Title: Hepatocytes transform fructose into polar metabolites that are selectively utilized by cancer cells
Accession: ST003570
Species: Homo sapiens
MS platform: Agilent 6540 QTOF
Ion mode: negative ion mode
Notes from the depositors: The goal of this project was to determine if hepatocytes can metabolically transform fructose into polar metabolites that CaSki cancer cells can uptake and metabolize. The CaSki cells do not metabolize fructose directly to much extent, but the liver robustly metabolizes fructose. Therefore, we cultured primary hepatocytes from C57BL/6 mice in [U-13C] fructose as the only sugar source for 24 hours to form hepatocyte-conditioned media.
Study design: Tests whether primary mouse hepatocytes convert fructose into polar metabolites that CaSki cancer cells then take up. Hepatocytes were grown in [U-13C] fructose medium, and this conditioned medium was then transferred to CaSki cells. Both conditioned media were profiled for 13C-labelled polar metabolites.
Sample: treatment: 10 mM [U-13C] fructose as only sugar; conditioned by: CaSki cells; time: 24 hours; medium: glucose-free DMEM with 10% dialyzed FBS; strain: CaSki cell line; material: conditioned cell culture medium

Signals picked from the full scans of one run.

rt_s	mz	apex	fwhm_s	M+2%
216	187.075	2.2e3	21	-
217	60.993	4.4e4	11	-
217	59.025	3.2e4	10	-
217	103.017	3.2e4	9	2
218	146.047	5.3e3	16	-
221	151.000	2.2e3	26	-
225	103.041	4.9e3	115	-
228	204.916	3.0e3	66	-
234	145.063	2.9e3	20	-
239	155.049	3.2e3	21	-
242	130.089	3.0e5	15	1
242	299.142	3.0e3	16	-
243	137.037	5.9e3	20	-
243	699.611	3.2e3	17	-
243	283.168	2.0e3	16	-
245	230.046	2.7e3	22	-
245	216.101	2.5e3	19	-
250	260.901	2.2e3	49	-
255	236.865	1.9e3	39	-
257	151.028	2.7e4	17	-
258	152.030	2.4e3	17	-
259	284.271	2.3e3	125	-
261	195.046	9.0e3	40	-
261	178.075	2.5e3	12	-
265	171.069	3.7e3	28	-
268	260.904	2.3e3	62	-
270	220.890	4.0e3	94	-
272	130.089	2.7e5	18	1
273	230.047	2.8e3	24	-
273	299.141	2.4e3	20	-
273	78.920	2.0e3	25	-
274	699.612	2.4e3	22	-
274	80.918	2.1e3	22	-
278	236.865	2.3e3	46	-
278	142.919	2.3e3	22	-
279	140.922	2.2e3	27	-
282	162.952	3.7e3	102	-
284	149.997	2.9e4	174	-
284	166.057	4.4e3	95	-
286	160.952	3.4e4	111	-
287	198.908	8.0e3	98	-
291	72.970	3.6e3	114	-
291	76.970	2.8e3	180	-
294	116.961	5.4e4	114	10
295	148.046	3.5e3	17	-
300	346.875	7.2e3	22	-
300	151.001	2.2e3	23	-
301	348.873	5.9e3	22	-
301	125.901	3.5e3	26	-
302	123.904	4.2e3	29	-
308	162.953	2.5e3	18	-
309	241.044	2.3e3	14	-
312	203.086	3.1e4	22	3
313	169.836	3.3e3	27	-
317	221.056	2.5e4	20	-
318	136.923	4.0e3	63	-
318	256.063	3.3e3	24	53
320	130.962	8.4e3	28	-
320	223.053	8.2e3	24	-
320	134.890	7.1e3	33	-
320	151.001	2.2e3	66	-
321	167.839	2.2e3	28	-
322	136.864	4.0e3	20	-
322	136.889	2.7e3	22	-
323	735.591	2.5e3	30	51
324	134.927	9.0e3	60	-
325	331.155	4.7e3	28	-
325	241.057	2.5e3	17	-
326	249.978	5.3e3	398	-
326	239.063	5.2e3	28	-
326	136.868	4.6e3	59	-
327	330.923	1.7e4	58	-
328	90.937	7.8e3	60	-
328	329.927	4.8e3	64	-
328	244.099	3.3e3	16	-
328	417.186	2.6e3	33	-
328	195.044	2.1e3	35	-
329	243.067	6.0e3	15	-
329	434.897	2.6e3	21	-
329	289.053	1.9e3	27	-
330	74.962	3.1e3	54	-
330	314.909	2.4e3	18	-
331	134.867	1.2e4	32	-
331	132.870	1.1e4	93	-
331	332.921	8.2e3	58	-
332	243.065	6.4e3	16	-
332	166.864	2.1e3	80	-
343	134.871	1.2e4	29	-
351	134.867	9.8e3	9	-
351	134.890	5.5e3	9	-
356	274.075	5.2e3	21	-
356	182.838	3.5e3	74	-
356	271.064	2.8e3	18	-
358	272.067	2.9e3	21	-
359	184.835	3.6e3	73	-
359	276.079	2.1e3	15	-
362	198.958	3.2e3	36	-
362	269.059	2.0e3	22	-
363	286.916	5.2e3	39	50
363	132.953	5.1e3	80	-
364	92.930	1.7e4	72	-
364	211.934	2.0e3	20	-
364	205.077	2.0e3	44	-
365	94.926	1.4e4	66	-
365	130.996	7.4e3	36	-
365	72.944	6.6e3	40	-
365	93.023	2.9e3	34	-
365	96.923	2.7e3	68	-
365	234.933	2.3e3	41	-
365	168.860	2.2e3	78	-
365	271.068	2.0e3	5	-
365	313.913	1.9e3	39	-
366	252.945	1.0e4	60	44
366	70.947	9.5e3	37	-
366	311.916	2.0e3	39	-
367	129.002	8.6e3	35	-
367	246.064	6.6e3	38	-
367	128.037	4.8e3	34	-
367	225.034	2.7e3	14	-
368	312.912	7.0e3	39	-
368	314.910	3.2e3	38	-
368	251.949	2.8e3	49	-
369	97.975	5.4e3	75	-
370	110.900	1.8e4	70	-
371	162.079	2.5e3	30	-
371	393.282	2.3e3	30	-
372	735.590	2.5e3	32	-
374	329.157	1.2e4	37	-
374	217.036	3.4e3	35	-
375	152.050	2.2e4	23	-
376	116.073	5.3e4	18	-
377	244.099	3.7e3	41	-
377	417.185	3.2e3	32	-
377	352.015	2.6e3	18	-
378	220.069	4.3e3	17	-
378	330.161	3.0e3	36	-
378	191.045	2.5e3	15	-
378	288.977	2.4e3	32	-
379	154.049	8.1e3	23	-
379	192.056	5.1e3	18	-
380	187.042	4.6e3	18	-
380	190.050	4.0e3	18	-
380	99.971	2.4e3	68	-
380	194.055	2.1e3	12	-
381	215.036	9.1e3	33	-
382	52.980	4.0e4	76	-
382	112.898	4.4e3	70	-
382	189.045	4.2e3	15	-
383	108.903	2.4e4	69	-
385	96.971	3.4e5	76	-
385	54.977	1.6e4	75	-
385	209.938	5.1e3	34	-
386	208.938	4.2e4	36	-
386	210.935	1.8e4	36	-
386	288.914	2.3e3	14	-
387	98.968	1.3e5	77	-
387	211.935	2.2e3	21	-
388	187.100	4.4e3	9	-
389	685.208	1.7e4	12	18
389	174.961	1.2e4	55	-
389	367.031	2.6e3	10	-
389	276.106	1.9e3	9	-
390	226.061	3.5e4	6	-
390	232.068	1.9e4	8	-
390	262.038	1.8e4	6	43
390	222.052	1.7e4	9	-
390	139.045	1.6e4	9	-
390	135.032	1.2e4	9	-
390	225.057	6.3e3	5	-
390	288.059	3.9e3	12	-
390	138.041	3.7e3	10	-
390	136.036	3.5e3	8	-
390	273.099	2.9e3	26	-
390	260.027	2.4e3	7	-
390	228.061	2.2e3	6	-
391	131.048	3.6e4	7	-
391	167.026	3.0e4	6	-
391	154.089	1.3e4	8	-
391	289.054	1.2e4	11	9
391	169.023	1.1e4	7	-
391	325.031	6.9e3	10	-
391	266.052	4.4e3	9	-
391	132.045	4.0e3	8	-
391	88.041	3.7e3	7	-
391	327.030	3.4e3	11	-
391	248.065	3.2e3	5	-
391	261.034	2.9e3	5	-
391	247.057	2.7e3	4	-
391	324.035	2.4e3	11	-
391	224.055	2.1e3	9	-
392	173.059	2.0e5	6	1
392	209.036	7.6e4	6	36
392	197.044	4.1e3	5	-
392	155.049	3.5e3	8	-
392	194.036	2.0e3	5	-
393	134.867	1.1e4	40	-
393	134.890	6.7e3	41	41
394	136.864	4.3e3	40	-
394	136.923	3.2e3	12	-
394	118.955	2.8e3	7	-
394	359.144	2.5e3	5	-
394	150.999	2.1e3	85	-
395	114.057	8.4e3	11	-
395	169.836	2.9e3	7	-
396	244.990	3.3e3	35	-
400	118.959	4.2e3	18	-
401	116.961	3.6e4	25	-
401	198.908	2.8e3	17	-
403	160.953	1.9e4	26	11
403	125.902	3.2e3	86	-
403	182.934	3.0e3	21	-
404	182.990	2.3e3	99	-
404	72.970	2.3e3	19	-
406	346.875	7.5e3	54	-
406	348.873	5.9e3	50	-
408	573.121	5.2e3	18	22
409	123.904	4.5e3	73	-
414	194.991	2.9e3	141	-
415	165.042	2.0e3	15	-
417	207.061	5.2e3	31	-
417	224.059	2.2e3	28	-
418	267.026	7.1e3	12	-
418	205.023	2.2e3	23	-
420	221.056	1.1e6	28	-
420	158.037	8.8e3	29	-
420	380.157	2.3e3	10	-
421	157.039	1.3e4	14	-
421	173.998	7.4e3	16	-
421	225.057	5.6e3	27	-
421	94.040	4.3e3	23	-
421	343.123	2.1e3	13	-
422	223.053	3.6e5	28	-
422	222.052	2.1e4	28	-
422	174.000	6.9e3	24	-
422	129.993	3.4e3	30	-
422	144.984	2.5e3	13	-
423	220.053	5.1e4	28	-
423	110.047	8.3e3	25	-
423	298.067	2.5e3	23	-
423	183.070	2.2e3	20	-
423	373.162	2.2e3	14	-
423	316.079	2.2e3	23	-
423	393.147	2.1e3	25	-
424	74.024	7.2e4	24	-
424	371.164	4.2e4	21	-
424	184.075	3.8e4	25	-
424	136.054	3.6e4	24	-
424	154.064	3.4e4	24	-
424	267.030	7.1e3	23	-
424	122.046	2.7e3	21	-
425	185.079	7.6e5	24	1
425	167.068	1.4e5	24	-
425	118.043	7.7e4	24	-
425	61.021	5.5e4	24	-
425	105.039	4.3e4	24	-
425	61.988	2.5e4	31	-
425	91.032	1.4e4	25	-
425	90.020	1.3e4	24	-
425	409.120	6.7e3	24	-
425	192.001	4.4e3	33	-
425	135.048	2.3e3	13	-
425	169.076	2.1e3	16	-
426	92.036	5.6e5	24	-
426	149.057	6.8e4	25	-
426	285.044	5.7e3	23	-
426	131.046	5.0e3	21	-
426	148.054	4.2e3	23	-
426	309.110	2.4e3	10	-
427	123.050	6.0e4	24	-
427	166.061	9.8e3	53	-
427	479.264	6.0e3	35	-
427	370.160	5.1e3	23	-
427	251.052	4.3e3	21	-
427	565.234	4.2e3	27	-
427	309.107	2.3e3	9	-
427	348.164	2.0e3	34	-
427	104.036	1.9e3	21	-
428	248.074	4.4e4	32	-
428	117.039	4.2e3	32	-
428	73.019	2.7e3	35	-
428	314.122	2.0e3	36	-
429	281.077	3.4e3	33	-
429	355.185	3.0e3	39	-
429	423.212	2.1e3	32	-
430	381.154	6.0e3	29	-
430	247.073	2.9e3	19	-
430	388.137	2.4e3	13	-
431	377.149	7.5e3	28	-
431	413.122	2.5e3	25	-
432	366.155	4.5e5	13	2
432	378.151	6.9e4	29	-
432	404.113	7.1e3	12	-
433	379.150	2.1e5	29	-
433	365.151	2.1e4	13	-
433	573.120	3.6e3	13	26
434	180.069	8.7e4	13	2
434	399.100	3.0e3	10	-
436	142.016	5.8e3	46	-
436	165.023	3.4e3	12	-
437	309.098	2.0e3	9	-
438	328.102	6.6e3	49	-
441	100.005	1.1e4	92	-
441	286.090	5.5e3	62	-
442	251.066	1.8e4	12	-
443	245.046	9.3e3	11	-
443	250.062	3.1e3	6	-
451	182.934	3.3e3	56	-
452	201.074	1.1e4	12	-
452	195.053	8.1e3	12	17
452	198.064	7.6e3	12	-
452	144.979	5.6e3	171	-
452	199.067	2.4e3	12	-
454	198.908	2.5e3	47	-
454	200.070	2.1e3	11	-
460	72.970	2.1e3	40	-
461	381.166	5.2e3	12	-
462	225.068	1.9e3	14	-
463	181.073	2.1e3	12	-
464	187.094	1.4e4	13	-
466	56.996	3.4e3	126	-
466	350.127	3.1e3	10	-
467	100.987	1.6e4	207	-
468	164.042	2.0e3	9	-
472	170.060	1.5e4	11	-
486	172.962	2.3e3	35	-
491	295.046	2.9e4	12	11
492	194.049	2.0e3	10	-
493	262.007	2.6e3	10	-
497	337.909	1.4e4	293	-
506	339.907	7.0e3	294	-
508	275.069	2.4e3	12	-
509	304.138	1.2e4	13	-
509	259.095	6.3e3	13	-
509	298.118	3.0e3	12	-
510	118.052	1.3e5	10	1
510	74.025	5.3e3	11	-
510	237.117	2.3e3	5	-
511	292.019	5.2e3	11	-
511	214.045	2.0e3	12	-
512	124.009	6.9e3	11	-
513	60.993	2.6e3	43	-
516	328.118	4.9e3	9	-
522	204.037	4.1e3	11	-
526	172.961	2.9e3	11	-
529	172.964	2.3e3	24	-
530	91.051	2.8e3	10	-
530	130.063	2.5e3	10	-
532	217.063	2.2e3	18	-
533	76.971	3.1e3	276	-
536	154.064	2.4e4	21	-
538	309.135	2.8e3	16	-
540	318.099	1.3e4	9	-
540	321.109	2.7e3	10	-
541	171.008	3.9e3	13	-
541	155.067	2.5e3	22	-
543	194.991	2.1e3	29	-
544	324.981	2.0e3	75	-
545	161.047	1.1e4	10	-
545	163.054	5.9e3	9	-
545	175.052	2.6e3	9	-
545	165.056	2.3e3	4	-
548	306.080	1.0e4	11	23
551	267.016	4.2e3	10	-
551	240.004	3.1e3	10	-
554	146.048	8.8e4	10	27
554	149.058	8.2e3	10	-
554	150.060	6.0e3	11	-
554	128.038	2.1e3	15	-
555	452.100	1.9e4	11	16
555	151.064	2.0e3	9	-
555	297.026	2.0e3	9	-
557	173.059	2.1e4	11	-
557	188.059	7.7e3	9	-
558	190.064	2.2e3	11	-
561	131.049	2.6e3	9	-
562	265.086	5.1e3	10	-
562	131.046	2.6e3	11	-
568	230.999	5.9e3	16	-
569	132.032	3.5e3	8	-
569	172.965	2.1e3	9	-
569	159.030	1.9e3	12	-
570	172.028	5.2e3	13	-
570	135.040	2.0e3	9	-
573	250.047	2.4e3	10	-
574	160.064	2.1e3	9	-
575	363.987	3.9e3	21	-
577	366.997	3.3e3	22	27
577	129.021	2.5e3	10	-
578	174.043	7.7e3	9	-
578	346.875	2.6e3	129	-
579	324.981	2.3e3	385	-
580	104.037	2.5e3	12	-
580	176.049	2.2e3	13	-
581	115.052	5.4e4	15	-
581	192.025	1.8e4	14	-
582	190.021	1.2e5	13	-
582	193.031	1.0e5	13	6
582	112.042	6.3e4	14	10
582	387.067	8.9e3	11	12
582	146.031	4.3e3	9	-
